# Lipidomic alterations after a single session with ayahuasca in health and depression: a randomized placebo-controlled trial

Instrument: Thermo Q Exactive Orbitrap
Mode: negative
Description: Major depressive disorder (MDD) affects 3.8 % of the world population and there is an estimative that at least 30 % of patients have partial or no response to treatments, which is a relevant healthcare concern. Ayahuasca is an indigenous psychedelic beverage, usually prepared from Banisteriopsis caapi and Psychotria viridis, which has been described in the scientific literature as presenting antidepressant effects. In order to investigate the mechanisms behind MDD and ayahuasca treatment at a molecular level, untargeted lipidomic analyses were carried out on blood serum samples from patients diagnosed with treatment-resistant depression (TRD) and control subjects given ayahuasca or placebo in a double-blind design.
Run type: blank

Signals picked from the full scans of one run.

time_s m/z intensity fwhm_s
121 300.9121 1.2e5 90
121 257.1031 8.3e4 71
121 217.1081 8.0e4 59
122 247.1701 1.3e5 4
122 195.9058 8.3e4 26
122 231.1753 8.2e4 6
124 279.9179 1.4e5 7
124 654.8080 1.2e5 93
126 801.4757 3.8e5 5
126 172.9658 1.1e5 7
126 394.9028 8.2e4 21
127 192.9585 8.0e4 20
127 146.9194 7.9e4 13
129 258.9162 8.3e4 60
130 141.0628 1.6e5 7
132 470.2782 1.3e5 7
132 122.0248 8.5e4 66
132 401.2179 7.9e4 60
134 467.3133 1.9e5 5
134 172.9500 1.1e5 17
134 279.9180 8.8e4 6
135 141.0122 2.9e5 6
135 140.9730 2.0e5 12
135 271.1188 9.5e4 118
135 276.9684 8.1e4 17
136 141.0116 3.9e5 18
138 131.0350 1.0e5 86
138 146.9196 8.8e4 6
138 509.8122 8.0e4 26
140 117.0194 1.2e5 73
140 169.9359 8.2e4 31
140 131.0614 8.0e4 46
141 414.8720 7.9e4 53
142 243.1601 8.0e4 21
143 303.1450 8.3e4 11
143 494.8278 1.2e5 87
143 169.1234 8.8e4 32
145 293.9453 1.4e5 79
145 290.8836 7.9e4 4
148 144.0277 1.6e5 18
